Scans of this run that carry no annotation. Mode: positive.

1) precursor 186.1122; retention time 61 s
(123.992 22)
(124.991 43)
(125.989 31)
(136.921 30)
(137.927 20)
(144.987 26)
(145.987 60)
(146.984 35)
(151.908 22)
(153.959 82)
(154.993 100)
(155.955 35)
(155.991 61)
(167.939 42)

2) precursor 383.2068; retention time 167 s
(109.102 12)
(153.054 3)
(185.115 100)
(186.118 11)
(219.099 4)
(308.200 3)
(347.184 2)
(365.193 3)
(383.207 6)

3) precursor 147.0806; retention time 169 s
(91.054 8)
(117.057 34)
(118.065 100)
(119.071 10)

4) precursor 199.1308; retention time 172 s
(105.068 9)
(107.084 7)
(109.102 8)
(128.059 7)
(133.102 11)
(135.115 15)
(139.074 5)
(141.057 9)
(151.113 7)
(155.089 6)
(179.107 18)
(197.117 10)
(199.130 100)

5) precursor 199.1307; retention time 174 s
(105.066 10)
(113.022 19)
(119.082 5)
(126.053 33)
(137.101 7)
(141.053 23)
(154.087 90)
(155.091 12)
(179.106 15)
(197.119 22)
(199.131 100)

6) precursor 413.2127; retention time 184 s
(119.088 8)
(121.069 9)
(126.093 9)
(137.058 14)
(147.080 8)
(159.117 11)
(179.104 10)
(187.112 8)
(189.125 8)
(225.133 8)
(254.156 8)
(319.154 9)
(375.185 8)
(413.211 100)

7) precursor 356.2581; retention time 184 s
(119.086 11)
(128.068 7)
(129.061 6)
(137.095 9)
(149.093 12)
(169.103 9)
(177.089 61)
(207.099 64)
(237.106 7)
(283.147 7)
(284.205 9)
(299.141 7)
(328.260 6)
(356.258 100)

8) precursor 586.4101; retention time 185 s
(120.080 6)
(130.067 7)
(148.076 21)
(150.091 7)
(230.156 6)
(281.145 6)
(282.184 10)
(300.195 30)
(301.206 8)
(329.166 5)
(383.094 5)
(584.320 6)
(584.396 6)
(586.411 100)

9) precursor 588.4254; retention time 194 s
(176.110 11)
(228.173 5)
(239.036 6)
(244.167 4)
(245.112 7)
(256.166 9)
(298.176 9)
(305.135 100)
(306.141 16)
(307.143 5)
(307.185 5)
(586.357 6)
(586.402 5)
(588.424 22)

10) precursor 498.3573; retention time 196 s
(105.067 9)
(134.096 5)
(137.063 5)
(137.100 8)
(144.082 5)
(145.105 5)
(148.118 5)
(175.074 10)
(215.082 8)
(231.136 5)
(232.134 5)
(240.175 30)
(267.134 5)
(498.358 100)

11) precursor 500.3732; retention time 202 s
(105.071 3)
(109.102 4)
(119.076 3)
(120.078 2)
(137.099 3)
(160.108 3)
(162.125 5)
(176.147 3)
(242.190 40)
(243.194 12)
(244.198 2)
(260.196 3)
(498.361 3)
(500.374 100)

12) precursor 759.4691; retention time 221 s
(149.096 3)
(279.126 19)
(297.137 37)
(298.137 9)
(315.147 36)
(316.150 8)
(317.143 2)
(519.299 100)
(520.301 27)
(521.241 2)
(521.303 5)
(523.289 2)

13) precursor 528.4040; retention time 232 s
(113.098 3)
(119.085 3)
(133.102 3)
(145.098 6)
(162.128 3)
(205.123 3)
(242.191 58)
(243.194 9)
(261.012 5)
(263.163 3)
(287.162 6)
(526.384 3)
(528.404 100)

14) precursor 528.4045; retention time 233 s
(121.103 6)
(145.100 10)
(165.090 4)
(198.136 6)
(198.185 7)
(242.189 54)
(243.194 17)
(287.159 7)
(288.158 5)
(413.170 6)
(445.203 6)
(446.201 5)
(526.385 4)
(528.405 100)

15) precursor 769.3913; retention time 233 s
(109.100 5)
(355.187 27)
(356.189 9)
(357.192 4)
(415.206 6)
(431.151 5)
(437.192 100)
(438.194 30)
(439.204 7)
(767.419 5)

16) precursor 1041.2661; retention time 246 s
(355.187 45)
(356.192 14)
(425.097 13)
(439.209 38)
(440.213 11)
(443.106 14)
(567.121 30)
(568.123 10)
(627.140 40)
(628.142 12)
(707.069 97)
(708.073 42)
(709.065 100)
(710.069 38)

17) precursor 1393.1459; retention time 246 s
(439.210 9)
(440.214 4)
(443.107 4)
(499.227 6)
(567.122 21)
(568.126 5)
(627.143 40)
(628.148 10)
(629.151 4)
(707.069 100)
(708.072 35)
(709.068 99)
(710.068 32)
(1393.142 8)

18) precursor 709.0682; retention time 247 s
(195.114 20)
(201.137 13)
(223.148 15)
(241.158 24)
(251.182 14)
(255.175 19)
(279.173 19)
(297.186 22)
(379.187 20)
(439.208 53)
(627.142 33)
(628.143 14)
(707.068 89)
(709.070 100)

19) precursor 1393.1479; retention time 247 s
(425.099 4)
(439.210 10)
(443.105 5)
(567.122 15)
(568.121 7)
(627.143 32)
(628.145 15)
(629.147 5)
(707.070 90)
(708.070 30)
(709.069 100)
(710.070 22)
(711.066 5)
(1393.167 5)

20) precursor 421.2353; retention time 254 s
(403.249 6)
(421.235 100)

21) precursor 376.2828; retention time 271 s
(161.093 4)
(223.130 6)
(278.209 6)
(359.216 15)
(360.220 8)
(376.282 100)

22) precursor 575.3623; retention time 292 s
(149.091 7)
(198.023 5)
(270.172 5)
(291.150 4)
(291.193 100)
(292.194 15)
(307.163 12)
(309.221 6)
(325.170 12)
(343.180 19)
(344.181 6)
(575.358 29)

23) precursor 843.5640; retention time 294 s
(307.158 15)
(308.161 3)
(313.175 3)
(325.169 32)
(326.174 6)
(343.179 35)
(344.184 5)
(575.362 100)
(576.366 34)
(577.370 7)

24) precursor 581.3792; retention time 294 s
(149.096 7)
(292.196 5)
(311.205 6)
(313.174 100)
(314.181 21)
(315.184 8)
(317.210 4)
(331.188 6)
(561.372 10)

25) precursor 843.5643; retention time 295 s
(307.159 15)
(325.169 33)
(326.172 5)
(343.179 37)
(344.182 8)
(575.362 100)
(576.365 33)
(577.368 6)

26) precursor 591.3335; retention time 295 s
(170.977 10)
(283.064 9)
(305.127 8)
(321.113 12)
(323.131 23)
(324.131 9)
(341.141 100)
(341.202 8)
(342.145 27)
(343.147 11)
(359.156 9)
(588.322 8)
(589.335 9)
(591.332 70)

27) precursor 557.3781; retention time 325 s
(291.194 37)
(292.197 12)
(299.175 4)
(299.230 7)
(301.175 100)
(302.176 23)
(303.156 7)
(555.355 5)

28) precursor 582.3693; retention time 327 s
(155.069 7)
(199.089 4)
(215.090 8)
(259.115 4)
(291.194 5)
(313.172 9)
(314.180 4)
(375.200 3)
(509.279 4)
(579.322 6)
(582.368 100)

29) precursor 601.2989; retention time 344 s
(233.147 5)
(253.066 8)
(317.210 13)
(379.176 10)
(437.264 8)
(438.268 7)
(456.283 6)
(463.250 14)
(464.249 6)
(551.268 7)
(583.285 36)
(584.294 15)
(585.297 8)
(601.299 100)

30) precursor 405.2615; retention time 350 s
(127.033 2)
(155.066 2)
(171.062 2)
(269.154 2)
(293.139 3)
(294.144 1)
(339.189 2)
(387.255 4)
(405.262 100)

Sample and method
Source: Cyanobacteria
Instrument: maXis
Data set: Cyanobacteria Plate 32 33 34
